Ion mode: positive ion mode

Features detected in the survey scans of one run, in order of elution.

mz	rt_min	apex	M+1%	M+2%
626.568	17.45	2.9e1	-	-
575.414	17.45	2.0e1	-	-
486.502	17.45	1.5e1	-	-
652.667	17.45	4.8e1	-	-
690.693	17.45	4.1e1	-	-
668.615	17.45	3.1e1	-	-
629.578	17.45	2.4e1	-	-
615.564	17.45	2.1e1	-	-
478.440	17.45	1.4e1	-	-
393.300	17.45	1.3e1	-	-
538.533	17.46	5.1e1	-	-
605.579	17.46	3.7e1	-	-
549.516	17.46	3.5e1	-	-
694.728	17.46	3.3e1	-	-
512.522	17.46	2.9e1	-	-
673.654	17.46	2.4e1	-	-
530.843	17.46	2.0e1	-	-
577.552	17.47	3.9e1	-	-
1022.657	17.47	3.7e1	-	-
642.602	17.47	3.4e1	-	-
698.680	17.47	2.2e1	-	-
644.910	17.47	1.8e1	-	-
786.778	17.47	1.0e1	-	-
649.650	17.48	3.6e1	-	-
614.559	17.48	3.5e1	-	-
572.511	17.48	3.1e1	-	-
523.503	17.48	2.5e1	-	-
557.466	17.48	2.4e1	-	-
588.546	17.49	5.3e1	-	-
534.505	17.49	4.2e1	-	-
304.971	17.49	3.8e1	-	-
579.568	17.49	3.7e1	-	-
229.144	17.49	3.4e1	-	-
508.936	17.49	2.2e1	-	-
673.891	17.49	2.0e1	-	-
639.679	17.49	1.9e1	-	-
545.488	17.49	1.7e1	-	-
531.469	17.49	1.6e1	-	-
678.676	17.50	4.5e1	-	-
508.482	17.50	3.4e1	-	-
642.594	17.50	3.3e1	-	-
570.598	17.50	2.7e1	-	-
717.716	17.50	2.4e1	-	-
217.106	17.50	2.1e1	-	-
497.494	17.50	1.2e1	-	-
674.662	17.50	5.1e1	-	-
686.656	17.50	5.0e1	-	-
522.501	17.50	4.6e1	-	-
619.598	17.50	3.8e1	-	-
823.549	17.50	3.1e1	-	-
583.601	17.50	3.0e1	-	-
700.675	17.50	3.0e1	-	-
647.620	17.50	3.0e1	-	-
484.490	17.50	2.1e1	-	-
729.701	17.50	1.5e1	-	-
585.606	17.50	1.2e1	-	-
567.569	17.51	4.4e1	-	-
566.889	17.51	3.4e1	-	-
589.546	17.51	3.1e1	-	-
512.512	17.51	3.0e1	-	-
614.571	17.51	2.8e1	-	-
702.863	17.51	2.8e1	-	-
1221.744	17.51	2.6e1	-	-
587.532	17.51	2.2e1	-	-
217.103	17.51	2.2e1	-	-
315.182	17.51	1.5e1	-	-
656.618	17.52	3.4e1	-	-
670.635	17.52	3.2e1	-	-
659.625	17.52	3.0e1	-	-
532.477	17.52	2.7e1	-	-
573.506	17.52	2.5e1	-	-
535.488	17.52	2.2e1	-	-
482.471	17.52	2.2e1	-	-
687.671	17.52	2.1e1	-	-
909.777	17.52	1.2e1	-	-
663.465	17.52	1.0e1	-	-
680.692	17.53	4.0e1	-	-
677.672	17.53	3.2e1	-	-
631.602	17.53	2.5e1	-	-
518.469	17.53	2.5e1	-	-
673.653	17.53	1.8e1	-	-
705.840	17.53	1.6e1	-	-
671.611	17.53	1.6e1	-	-
492.467	17.53	1.5e1	-	-
569.841	17.53	1.4e1	-	-
663.666	17.54	3.9e1	-	-
691.685	17.54	2.8e1	-	-
684.640	17.54	2.6e1	-	-
714.678	17.54	2.5e1	-	-
685.664	17.54	1.2e1	-	-
588.553	17.55	4.7e1	-	-
574.529	17.55	4.7e1	-	-
692.698	17.55	4.6e1	-	-
628.575	17.55	3.1e1	-	-
732.745	17.55	2.6e1	-	-
645.610	17.55	2.5e1	-	-
706.726	17.55	2.5e1	-	-
484.480	17.55	2.3e1	-	-
527.540	17.55	1.7e1	-	-
657.626	17.55	1.6e1	-	-
548.517	17.56	5.0e1	-	-
524.519	17.56	5.0e1	-	-
638.664	17.56	4.4e1	-	-
591.566	17.56	3.3e1	-	-
551.525	17.56	3.0e1	-	-
605.909	17.56	2.9e1	-	-
273.170	17.56	4.9e1	-	-
688.677	17.56	4.6e1	-	-
621.612	17.56	4.4e1	-	-
186.148	17.56	3.3e1	-	-
603.564	17.56	3.1e1	-	-
649.651	17.56	3.0e1	-	-
494.473	17.56	2.8e1	-	-
257.137	17.56	1.2e1	-	-
112.086	17.56	1.2e1	-	-
595.598	17.57	4.4e1	-	-
182.192	17.57	4.1e1	-	-
609.615	17.57	3.8e1	-	-
647.631	17.57	3.7e1	-	-
704.711	17.57	2.7e1	-	-
563.527	17.57	2.5e1	-	-
635.629	17.58	3.9e1	-	-
581.577	17.58	3.8e1	-	-
102.128	17.58	3.1e1	-	-
520.488	17.58	2.6e1	-	-
726.676	17.58	2.1e1	-	-
480.466	17.58	1.5e1	-	-
549.515	17.59	2.6e1	-	-
692.714	17.60	4.1e1	-	-
105.955	17.61	4.8e1	-	-
413.275	17.61	3.9e1	-	-
526.536	17.61	3.5e1	-	-
304.977	17.61	2.6e1	-	-
496.492	17.61	1.9e1	-	-
197.978	17.61	1.9e1	-	-
326.877	17.61	3.7e1	-	-
615.560	17.61	2.2e1	-	-
712.899	17.61	1.8e1	-	-
722.926	17.61	1.7e1	-	-
716.694	17.62	2.9e1	-	-
508.927	17.62	2.0e1	-	-
124.088	17.62	1.4e1	-	-
401.942	17.63	5.2e1	-	-
938.748	17.63	4.1e1	-	-
273.166	17.63	3.9e1	-	-
530.839	17.63	3.1e1	-	-
773.807	17.63	2.9e1	-	-
705.830	17.63	2.6e1	-	-
521.483	17.63	2.1e1	-	-
558.497	17.63	1.7e1	-	-
822.532	17.64	5.0e1	-	-
621.617	17.64	3.5e1	-	-
548.507	17.64	3.4e1	-	-
1421.794	17.64	3.0e1	-	-
588.549	17.64	2.9e1	-	-
822.986	17.64	1.9e1	-	-
818.777	17.64	1.5e1	-	-
1006.745	17.65	4.4e1	-	-
1278.713	17.65	3.2e1	-	-
1414.689	17.65	3.0e1	-	-
718.718	17.65	2.5e1	-	-
564.553	17.66	5.2e1	-	-
839.841	17.66	3.3e1	-	-
702.695	17.66	2.9e1	-	-
703.869	17.66	2.5e1	-	-
227.959	17.66	2.2e1	-	-
598.833	17.66	2.2e1	-	-
1482.666	17.66	1.8e1	-	-
1149.801	17.66	3.1e1	-	-
563.529	17.66	3.1e1	-	-
1076.769	17.66	2.2e1	-	-
102.092	17.66	1.9e1	-	-
598.618	17.66	1.8e1	-	-
1217.785	17.67	3.7e1	-	-
567.575	17.67	3.2e1	-	-
1450.733	17.67	2.9e1	-	-
647.622	17.67	2.8e1	-	-
909.790	17.67	2.4e1	-	-
940.802	17.67	1.9e1	-	-
1075.730	17.67	1.8e1	-	-
585.511	17.67	1.5e1	-	-
1210.716	17.68	3.4e1	-	-
621.600	17.68	3.1e1	-	-
1317.722	17.68	2.3e1	-	-
1223.740	17.68	2.1e1	-	-
1144.763	17.68	1.9e1	-	-
1398.702	17.68	1.6e1	-	-
945.838	17.69	5.2e1	-	-
1314.748	17.69	5.1e1	-	-
1006.764	17.69	4.8e1	-	-
1382.740	17.69	3.8e1	40	-
1278.722	17.69	3.7e1	-	-
605.572	17.69	3.5e1	-	-
1450.704	17.69	3.4e1	-	-
1285.783	17.69	2.6e1	-	-
338.350	17.69	2.2e1	-	-
1686.624	17.69	1.8e1	-	-
1126.774	17.69	1.7e1	-	-
876.820	17.69	1.5e1	-	-
609.464	17.70	4.1e1	-	-
1346.694	17.70	3.8e1	-	-
1221.760	17.70	3.3e1	-	-
907.849	17.70	2.9e1	-	-
680.710	17.70	2.8e1	-	-
512.523	17.70	2.7e1	-	-
431.924	17.70	2.5e1	-	-
1280.740	17.70	2.4e1	-	-
700.665	17.70	2.2e1	-	-
667.690	17.70	1.9e1	-	-
706.708	17.70	1.8e1	-	-
1106.712	17.70	1.7e1	-	-
908.817	17.70	1.5e1	-	-
1013.826	17.71	4.8e1	-	-
551.531	17.71	3.1e1	-	-
591.575	17.71	2.8e1	-	-
1353.758	17.71	2.8e1	-	-
708.727	17.71	2.1e1	-	-
1045.774	17.71	2.1e1	-	-
547.494	17.71	2.0e1	-	-
1058.771	17.71	1.9e1	-	-
294.944	17.71	1.9e1	-	-
660.634	17.72	5.2e1	-	-
1081.816	17.72	4.7e1	-	-
1022.655	17.72	4.3e1	-	-
536.513	17.72	3.9e1	-	-
609.611	17.72	3.9e1	-	-
1142.718	17.72	3.3e1	-	-
589.560	17.72	2.9e1	-	-
1557.695	17.72	1.6e1	-	-
1120.841	17.72	1.5e1	-	-
538.528	17.72	4.1e1	-	-
621.624	17.72	3.7e1	-	-
579.557	17.72	3.5e1	-	-
651.654	17.72	3.3e1	-	-
539.539	17.72	2.7e1	-	-
1421.817	17.72	2.6e1	-	-
712.898	17.72	2.0e1	-	-
616.583	17.73	4.4e1	-	-
642.597	17.73	3.1e1	-	-
553.544	17.73	2.6e1	-	-
508.493	17.73	2.5e1	-	-
446.884	17.73	1.9e1	-	-
654.601	17.73	1.6e1	-	-
854.811	17.73	1.6e1	-	-
565.551	17.74	3.5e1	-	-
666.690	17.74	3.1e1	-	-
647.631	17.74	3.0e1	-	-
730.715	17.74	2.8e1	-	-
197.978	17.74	1.8e1	-	-
630.602	17.75	4.8e1	-	-
588.542	17.75	4.3e1	-	-
600.553	17.75	3.6e1	-	-
605.578	17.75	3.4e1	-	-
577.551	17.75	3.0e1	-	-
575.533	17.75	2.8e1	-	-
215.128	17.75	2.7e1	-	-
631.585	17.75	2.5e1	-	-
1262.735	17.75	1.9e1	-	-
922.528	17.75	1.6e1	-	-
664.676	17.76	5.1e1	-	-
538.535	17.76	4.8e1	-	-
623.633	17.76	4.2e1	-	-
690.695	17.76	3.6e1	-	-
522.506	17.76	2.9e1	-	-
1450.718	17.76	2.5e1	-	-
714.691	17.76	2.4e1	-	-
512.512	17.76	2.3e1	-	-
545.483	17.76	2.0e1	-	-
1315.749	17.76	1.3e1	-	-
630.594	17.77	4.8e1	-	-
413.268	17.77	4.0e1	-	-
607.608	17.77	3.4e1	-	-
522.494	17.77	3.3e1	-	-
628.572	17.77	3.1e1	-	-
242.928	17.77	2.9e1	-	-
639.660	17.77	2.6e1	-	-
598.626	17.77	2.5e1	-	-
304.976	17.77	2.4e1	-	-
1113.762	17.77	2.3e1	-	-
1414.671	17.77	2.2e1	-	-
1084.783	17.77	2.0e1	-	-
1489.723	17.77	1.6e1	-	-
812.838	17.77	1.3e1	-	-
550.527	17.77	4.8e1	-	-
602.558	17.77	4.2e1	-	-
548.520	17.77	4.2e1	-	-
635.630	17.77	3.8e1	-	-
526.533	17.77	3.6e1	-	-
570.583	17.77	2.0e1	-	-
662.662	17.78	5.3e1	-	-
595.604	17.78	4.2e1	-	-
688.665	17.78	4.0e1	-	-
560.520	17.78	3.6e1	-	-
686.667	17.78	3.4e1	-	-
534.497	17.78	3.2e1	-	-
541.549	17.78	2.4e1	-	-
326.874	17.79	2.0e1	-	-
612.631	17.80	3.4e1	-	-
102.508	17.82	5.1e1	-	-
375.795	17.83	4.6e1	-	-
178.994	17.83	3.4e1	-	-
109.966	17.83	2.1e1	-	-
592.648	17.83	3.2e1	-	-
283.908	17.84	4.4e1	-	-
156.966	17.84	3.7e1	-	-
217.868	17.84	2.5e1	-	-
458.739	17.87	3.6e1	-	-
413.745	17.87	3.1e1	-	-
446.712	17.87	3.0e1	-	-
215.892	17.87	2.7e1	-	-
566.648	17.87	1.3e1	-	-
534.649	17.88	1.9e1	-	-
139.468	17.88	1.9e1	-	-
425.761	17.88	4.8e1	-	-
212.883	17.88	2.2e1	-	-
459.734	17.88	1.9e1	-	-
479.718	17.89	2.1e1	-	-
403.803	17.89	1.9e1	-	-
133.929	17.89	1.8e1	-	-
211.897	17.89	1.8e1	-	-
360.814	17.89	1.5e1	-	-
456.758	17.89	1.3e1	-	-
199.985	17.90	3.6e1	-	-
434.718	17.90	2.4e1	-	-
201.978	17.90	2.0e1	-	-
325.825	17.90	1.6e1	-	-
117.935	17.90	1.6e1	-	-
178.989	17.90	1.4e1	-	-
346.788	17.90	1.3e1	-	-
187.960	17.91	2.1e1	-	-
112.963	17.92	5.2e1	-	-
420.785	17.92	4.9e1	-	-
126.961	17.92	3.9e1	-	-
153.987	17.92	2.7e1	-	-
291.861	17.92	1.8e1	-	-
124.957	17.92	1.7e1	-	-
408.788	17.93	4.8e1	-	-
110.519	17.93	3.7e1	-	-
109.021	17.93	1.9e1	-	-
195.998	17.93	1.4e1	-	-
160.968	17.93	1.1e1	-	-
260.880	17.94	2.9e1	-	-
117.939	17.94	2.9e1	-	-
138.993	17.94	2.6e1	-	-
287.889	17.94	2.4e1	-	-
572.667	17.94	1.7e1	-	-
176.975	17.94	1.7e1	-	-
191.928	17.94	1.1e1	-	-
310.853	17.95	3.5e1	-	-
309.846	17.95	2.9e1	-	-
140.993	17.95	2.2e1	-	-
576.685	17.95	2.1e1	-	-
239.890	17.95	1.9e1	-	-
145.982	17.95	1.0e1	-	-
405.797	17.96	1.8e1	-	-
414.745	17.97	5.2e1	-	-
385.824	17.97	4.8e1	-	-
112.959	17.97	4.5e1	-	-
500.758	17.97	1.4e1	-	-
185.962	17.98	5.0e1	-	-
136.463	17.98	1.8e1	-	-
576.667	17.98	1.7e1	-	-
146.974	17.98	1.7e1	-	-
209.918	17.98	9.2e0	-	-
210.926	17.99	4.2e1	-	-
503.755	17.99	2.3e1	-	-
133.970	17.99	2.1e1	-	-
152.998	17.99	1.7e1	-	-
322.344	17.99	1.3e1	-	-
191.928	17.99	1.1e1	-	-
148.471	17.99	1.0e1	-	-
249.392	17.99	2.0e1	-	-
605.695	17.99	1.8e1	-	-
451.792	17.99	1.6e1	-	-
502.752	17.99	1.3e1	-	-
261.901	17.99	1.3e1	-	-
173.951	17.99	1.0e1	-	-
131.930	18.00	1.8e1	-	-
416.754	18.00	1.3e1	-	-
139.964	18.01	4.6e1	-	-
127.457	18.01	1.8e1	-	-
646.659	18.01	1.5e1	-	-
191.933	18.01	1.4e1	-	-
230.909	18.01	1.0e1	-	-
386.836	18.02	3.9e1	-	-
259.886	18.02	2.6e1	-	-
503.764	18.02	1.8e1	-	-
125.469	18.02	1.7e1	-	-
183.983	18.02	1.7e1	-	-
127.964	18.02	1.4e1	-	-
195.925	18.02	1.3e1	-	-
174.455	18.02	1.0e1	-	-
338.840	18.03	4.5e1	-	-
145.936	18.03	2.8e1	-	-
136.461	18.03	1.2e1	-	-
423.794	18.03	9.1e0	-	-
408.782	18.04	2.2e1	-	-
134.475	18.04	1.7e1	-	-
305.870	18.05	4.1e1	-	-
223.913	18.05	3.0e1	-	-
